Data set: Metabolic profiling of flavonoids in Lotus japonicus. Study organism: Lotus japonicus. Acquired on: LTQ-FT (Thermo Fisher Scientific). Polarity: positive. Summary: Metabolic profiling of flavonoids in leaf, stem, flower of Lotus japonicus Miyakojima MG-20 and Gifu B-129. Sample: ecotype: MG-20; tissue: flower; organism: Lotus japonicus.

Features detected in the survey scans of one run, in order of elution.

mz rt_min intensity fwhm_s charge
313.141 18.26 2.9e4 23 -
538.196 18.26 2.9e4 10 -
556.367 18.26 2.6e4 22 1
552.147 18.28 4.6e4 13 1
425.205 18.28 3.0e4 7 1
363.266 18.29 3.6e4 21 -
266.234 18.35 6.9e4 4 -
480.986 18.35 3.3e4 46 1
412.210 18.41 7.6e4 10 1
478.989 18.43 2.7e4 46 -
269.112 18.43 2.4e4 7 -
432.225 18.45 4.3e4 12 1
250.210 18.45 3.0e4 4 -
266.234 18.48 9.6e4 9 -
490.195 18.49 6.9e4 13 1
358.092 18.49 4.7e4 18 1
295.269 18.53 4.2e4 9 -
661.247 18.54 8.8e4 16 1
488.169 18.54 4.5e4 12 1
814.994 18.57 3.3e4 23 1
266.234 18.59 1.3e5 6 -
252.218 18.62 7.0e4 6 1
444.150 18.65 1.5e5 11 1
439.194 18.67 1.6e5 10 1
252.218 18.67 6.2e4 16 1
422.168 18.67 4.3e4 10 1
260.114 18.67 2.5e4 13 -
279.156 18.68 4.0e4 4 -
262.130 18.68 3.8e4 5 -
749.302 18.70 9.0e4 9 1
250.210 18.70 3.9e4 16 -
428.213 18.70 2.3e4 11 -
284.112 18.73 1.2e5 5 -
811.423 18.73 5.3e4 274 -
295.268 18.73 4.6e4 8 -
576.341 18.73 2.4e4 8 1
279.156 18.75 1.1e5 4 -
262.130 18.75 9.5e4 4 -
451.280 18.75 2.7e4 15 1
262.130 18.79 1.2e5 9 1
545.234 18.79 1.0e5 9 1
277.140 18.79 6.0e4 4 -
523.252 18.81 9.7e4 10 1
282.096 18.82 1.3e5 4 -
1125.694 18.82 2.4e4 24 -
279.156 18.84 1.4e5 10 1
260.114 18.86 1.3e5 4 -
272.193 18.87 3.4e4 4 -
449.226 18.87 2.4e4 11 -
278.144 18.89 6.9e4 4 -
305.172 18.89 4.5e4 4 -
301.141 18.89 4.1e4 4 -
519.208 18.89 2.8e4 4 -
368.034 18.89 2.7e4 8 -
588.219 18.89 2.6e4 10 1
283.099 18.90 8.1e4 5 -
669.259 18.90 3.6e4 5 2
551.186 18.90 2.7e4 8 -
266.234 18.92 1.6e5 22 -
538.264 18.92 7.9e4 13 1
541.191 18.92 7.0e4 5 -
539.705 18.92 2.7e4 6 -
261.117 18.93 5.8e4 7 -
301.141 18.95 1.1e5 4 -
468.200 18.95 4.3e4 11 -
572.134 18.95 3.1e4 28 -
538.253 18.96 8.5e4 11 -
259.609 18.96 6.6e4 5 -
425.194 18.98 1.4e5 22 -
280.140 18.98 3.8e4 4 -
270.600 18.98 3.0e4 12 2
619.223 18.98 2.5e4 25 2
552.679 18.99 3.5e4 22 -
424.184 18.99 2.4e4 11 -
446.166 19.01 4.2e4 10 -
926.860 19.02 1.5e5 17 1
563.187 19.02 8.6e4 26 -
940.344 19.02 3.4e4 17 2
541.183 19.02 3.3e4 19 -
670.759 19.02 3.3e4 20 -
542.195 19.02 3.2e4 19 -
939.978 19.02 3.2e4 5 -
422.168 19.04 1.6e5 17 -
551.177 19.04 1.4e5 20 2
270.602 19.04 9.3e4 9 2
1056.415 19.04 7.1e4 17 1
938.843 19.04 6.5e4 18 -
934.845 19.04 5.6e4 17 1
252.218 19.04 4.2e4 4 -
1069.400 19.04 3.4e4 19 2
1037.942 19.04 3.2e4 14 -
426.198 19.04 2.9e4 15 -
583.142 19.04 2.6e4 14 -
1064.401 19.04 2.4e4 14 2
1054.468 19.04 2.3e4 17 -
680.235 19.05 1.4e5 20 -
280.140 19.05 5.7e4 9 -
250.211 19.05 5.2e4 25 -
581.144 19.05 5.2e4 18 -
441.211 19.05 3.6e4 13 -
790.811 19.05 2.9e4 10 -
558.182 19.05 2.7e4 18 -
520.208 19.05 2.6e4 8 -
668.234 19.05 2.4e4 17 2
927.361 19.07 1.3e5 17 1
805.792 19.07 7.1e4 19 -
804.786 19.07 3.9e4 20 -
809.319 19.07 3.6e4 18 2
1045.954 19.07 3.4e4 9 2
271.189 19.08 1.4e5 4 -
270.603 19.08 7.9e4 8 2
539.248 19.08 5.9e4 13 -
268.125 19.08 5.5e4 18 2
545.678 19.08 4.0e4 20 -
1068.901 19.08 3.3e4 12 1
319.152 19.08 2.5e4 13 -
822.295 19.08 2.3e4 14 -
809.288 19.10 1.4e5 19 2
298.070 19.10 1.3e5 25 -
557.178 19.10 1.1e5 21 -
270.603 19.10 1.0e5 12 2
659.761 19.10 3.6e4 19 2
391.210 19.10 3.4e4 18 -
333.876 19.10 2.3e4 15 -
805.290 19.12 1.1e5 20 1
681.233 19.12 9.7e4 19 2
935.347 19.12 5.1e4 16 -
868.395 19.12 2.9e4 28 -
790.309 19.12 2.8e4 16 -
423.171 19.12 2.7e4 16 -
486.211 19.13 1.3e5 12 1
676.238 19.13 1.2e5 19 -
552.176 19.13 7.6e4 19 -
508.193 19.13 6.1e4 13 -
939.344 19.13 5.6e4 16 2
798.811 19.13 4.6e4 17 -
1037.441 19.13 3.8e4 14 -
306.176 19.13 3.1e4 17 -
924.913 19.13 2.6e4 11 -
518.183 19.13 2.5e4 10 -
934.341 19.13 2.4e4 14 -
938.873 19.13 2.3e4 15 -
1056.917 19.14 6.5e4 18 1
539.199 19.14 5.7e4 26 -
811.788 19.14 3.9e4 19 2
667.732 19.14 3.5e4 20 -
559.217 19.14 3.3e4 11 -
543.180 19.14 2.5e4 27 -
564.190 19.16 2.6e4 19 -
675.232 19.18 5.0e4 20 -
660.755 19.18 3.5e4 18 -
267.237 19.18 2.7e4 16 -
283.099 19.19 1.4e5 9 1
397.184 19.19 5.2e4 7 -
416.628 19.21 3.5e4 26 -
402.139 19.22 6.2e4 7 -
420.625 19.22 4.4e4 25 -
408.641 19.24 9.8e4 26 2
639.265 19.24 2.6e4 7 -
266.234 19.25 1.6e5 8 -
408.152 19.25 8.9e4 22 -
252.218 19.27 5.9e4 15 -
279.088 19.27 5.1e4 16 -
421.623 19.27 2.7e4 26 2
502.156 19.32 6.6e4 8 -
301.127 19.32 3.7e4 5 -
252.218 19.33 7.1e4 6 -
606.240 19.33 6.5e4 8 -
560.234 19.33 3.3e4 8 -
368.034 19.33 2.6e4 14 -
250.210 19.34 4.8e4 16 -
816.990 19.34 2.4e4 20 -
342.177 19.36 5.8e4 10 -
272.192 19.36 4.2e4 6 -
347.133 19.38 5.3e4 10 -
295.268 19.44 5.4e4 8 -
469.356 19.47 6.0e4 20 -
1123.688 19.50 1.1e5 28 1
501.208 19.52 1.4e5 6 1
279.087 19.52 5.2e4 4 -
814.993 19.52 2.7e4 19 1
408.641 19.53 1.1e5 7 2
647.751 19.53 5.5e4 5 2
518.197 19.53 5.1e4 6 2
572.134 19.53 2.6e4 7 -
261.117 19.55 1.3e5 4 -
346.134 19.55 2.7e4 8 -
603.175 19.55 2.6e4 5 -
538.182 19.55 2.6e4 4 2
270.602 19.56 7.9e4 6 2
420.625 19.56 5.2e4 8 2
660.755 19.56 5.0e4 11 -
545.678 19.56 4.9e4 8 -
536.236 19.56 4.9e4 4 -
250.210 19.56 4.3e4 5 -
425.194 19.56 4.3e4 30 -
867.220 19.56 3.7e4 16 1
270.600 19.56 2.6e4 7 -
541.192 19.58 1.1e5 13 1
668.753 19.58 1.0e5 27 -
298.070 19.58 1.0e5 12 -
543.210 19.58 5.5e4 12 -
552.679 19.58 5.5e4 7 -
676.739 19.58 4.7e4 12 -
541.186 19.58 2.7e4 5 -
551.186 19.58 2.6e4 11 -
809.789 19.59 9.4e4 9 -
270.603 19.59 8.0e4 20 2
681.732 19.59 6.9e4 26 -
670.759 19.59 5.5e4 7 2
939.843 19.59 4.5e4 12 1
938.843 19.59 3.9e4 5 -
934.845 19.59 3.7e4 8 -
667.732 19.59 3.1e4 14 2
268.126 19.59 3.1e4 8 -
539.199 19.61 1.5e5 27 -
301.141 19.61 9.8e4 5 -
268.125 19.61 4.9e4 24 -
269.098 19.61 3.4e4 12 -
669.255 19.61 3.4e4 13 -
279.145 19.61 2.4e4 18 -
557.178 19.62 7.6e4 27 1
547.185 19.62 5.1e4 7 -
260.109 19.62 4.5e4 6 2
927.362 19.62 3.0e4 7 -
422.161 19.65 2.4e4 10 -
439.195 19.69 6.2e4 15 -
1045.955 19.69 3.2e4 17 -
444.150 19.69 2.5e4 15 -
1038.445 19.70 4.6e4 12 -
1166.998 19.71 3.4e4 16 2
682.280 19.71 2.8e4 15 -
422.161 19.71 2.7e4 14 -
519.253 19.71 2.5e4 14 -
357.167 19.73 7.5e4 14 -
306.176 19.73 5.4e4 21 -
319.152 19.73 3.6e4 17 -
520.212 19.75 1.6e5 15 -
1037.441 19.75 8.5e4 16 2
1046.456 19.75 3.8e4 20 -
520.247 19.75 2.9e4 19 -
681.277 19.76 1.0e5 15 -
536.237 19.76 7.0e4 16 -
659.760 19.76 3.1e4 5 -
298.070 19.78 9.2e4 8 -
541.192 19.78 8.7e4 4 -
320.147 19.78 5.1e4 15 -
262.118 19.79 4.9e4 20 -
262.121 19.79 3.0e4 11 -
519.243 19.81 5.8e4 21 -
682.233 19.81 5.3e4 25 -
940.843 19.82 3.3e4 6 -
294.265 19.84 1.3e5 5 -
530.207 19.84 4.1e4 17 -
332.172 19.84 3.8e4 19 -
269.098 19.84 3.0e4 8 -
519.237 19.85 7.9e4 9 -
538.184 19.85 5.0e4 19 -
519.247 19.85 3.5e4 15 -
538.254 19.85 3.3e4 22 -
939.345 19.85 3.1e4 24 -
551.679 19.87 1.2e5 14 1
270.604 19.87 6.7e4 23 -
810.787 19.87 4.9e4 16 2
661.257 19.87 3.4e4 10 -
268.126 19.87 3.1e4 7 -
1057.417 19.87 2.5e4 6 -
417.189 19.88 7.2e4 15 -
536.237 19.88 6.8e4 6 1
810.319 19.88 2.3e4 5 -
809.287 19.90 1.2e5 15 1
805.290 19.90 9.5e4 16 2
252.218 19.90 4.4e4 8 -
659.761 19.90 3.4e4 5 -
1056.415 19.90 3.0e4 13 2
935.347 19.90 2.8e4 16 -
279.146 19.90 2.6e4 9 -
552.176 19.91 1.3e5 14 2
270.602 19.91 8.0e4 9 -
563.186 19.91 6.3e4 15 1
416.628 19.91 4.7e4 16 2
809.318 19.91 4.5e4 10 2
539.700 19.91 4.3e4 10 -
391.209 19.91 3.3e4 18 -
926.860 19.91 3.1e4 25 -
543.180 19.91 2.6e4 18 -
298.070 19.93 1.0e5 7 -
675.232 19.93 6.5e4 11 -
804.786 19.93 4.1e4 14 -
938.843 19.93 3.2e4 18 -
546.170 19.93 2.4e4 5 -
545.678 19.94 6.4e4 11 -
420.625 19.94 5.5e4 12 2
868.394 19.94 4.9e4 16 -
422.623 19.96 2.4e4 11 2
408.641 19.97 1.2e5 10 2
572.134 19.97 3.9e4 11 -
421.623 19.97 3.5e4 18 2
545.184 19.97 2.9e4 17 -
603.175 19.97 2.5e4 10 -
531.200 19.97 2.4e4 31 -
250.210 19.99 4.7e4 31 -
295.269 19.99 4.2e4 8 -
546.280 19.99 3.5e4 9 -
279.088 20.00 5.4e4 11 -
816.990 20.00 2.9e4 29 -
487.178 20.00 2.5e4 6 2
252.218 20.02 7.0e4 7 -
432.152 20.02 3.7e4 18 -
439.171 20.02 3.0e4 11 -
368.033 20.02 2.6e4 10 -
814.993 20.05 3.0e4 20 -
252.218 20.06 6.2e4 4 -
272.192 20.06 3.9e4 11 -
1124.689 20.08 7.8e4 163 -
295.268 20.14 5.0e4 27 -
422.167 20.20 2.7e4 14 1
441.210 20.24 7.2e4 11 1
446.165 20.24 6.6e4 11 1
267.237 20.27 2.5e4 30 -
272.192 20.30 4.4e4 4 -
252.218 20.31 7.0e4 6 -
465.141 20.38 2.7e4 11 1
272.192 20.43 4.5e4 9 -
250.210 20.44 3.8e4 8 -
252.218 20.46 7.1e4 9 -
267.237 20.46 2.4e4 24 -
416.154 20.47 4.6e4 10 1
411.199 20.47 4.0e4 10 1
586.125 20.61 2.8e4 9 1
380.034 20.63 1.3e5 138 -
277.140 20.63 3.7e4 10 -
295.268 20.68 5.2e4 17 -
252.218 20.71 7.2e4 19 -
277.140 20.79 2.9e4 11 -
252.218 20.82 7.0e4 9 -
295.268 20.82 4.9e4 7 -
377.043 20.84 6.9e4 166 -
463.194 20.85 2.4e4 12 -
267.237 20.88 2.4e4 10 -
260.114 20.90 9.1e4 20 -
366.123 20.92 5.6e4 10 1
272.192 20.92 5.0e4 47 -
469.356 20.95 6.5e4 84 1
441.210 20.95 5.2e4 10 1
446.165 20.96 7.2e4 11 1
295.268 20.96 5.2e4 14 1
250.210 20.96 4.1e4 34 -
455.189 21.03 4.9e4 11 1
460.145 21.03 3.9e4 11 1
281.161 21.03 3.7e4 4 -
252.218 21.06 6.6e4 9 -
282.096 21.06 2.4e4 8 1
595.147 21.09 1.3e5 12 1
281.161 21.11 5.3e4 8 -
303.143 21.11 3.4e4 6 -
505.363 21.14 3.3e4 87 -
277.140 21.14 2.4e4 6 -
250.210 21.15 3.9e4 9 -
267.237 21.15 2.7e4 16 -
252.218 21.18 6.5e4 6 1
282.096 21.18 2.9e4 6 -
282.096 21.23 2.5e4 12 -
250.210 21.25 3.7e4 9 -
284.208 21.26 4.0e4 6 -
252.218 21.28 6.1e4 17 1
444.149 21.28 5.4e4 10 1
439.194 21.28 5.1e4 10 1
261.132 21.28 4.0e4 6 -
272.192 21.33 4.7e4 10 -
256.176 21.36 6.0e4 4 -
250.129 21.36 3.8e4 5 -
250.210 21.36 3.6e4 9 -
426.087 21.37 2.9e4 8 -
436.177 21.41 2.6e4 9 -
266.234 21.42 1.6e5 14 -
272.111 21.45 2.6e4 11 -
272.192 21.48 3.8e4 6 -
277.106 21.55 2.9e4 25 1
262.135 21.55 2.8e4 25 -
272.192 21.56 4.0e4 5 -
252.218 21.61 4.9e4 8 -
272.192 21.72 4.3e4 17 -
267.237 21.74 2.7e4 7 -
295.268 21.89 4.2e4 38 -
250.210 21.89 3.7e4 13 -
260.114 21.91 3.6e4 23 -
317.122 21.94 2.5e4 9 -
282.096 21.96 2.8e4 9 -
282.096 21.97 2.6e4 9 -
252.218 21.99 5.8e4 26 -
260.114 22.00 4.3e4 10 1
328.249 22.00 4.2e4 3 -
250.210 22.00 3.5e4 8 -
329.253 22.04 2.5e4 3 -
805.208 22.05 5.1e4 8 1
370.291 22.10 5.1e4 6 1
469.356 22.13 1.0e5 19 1
480.986 22.13 2.7e4 68 -
316.213 22.15 8.4e4 9 -
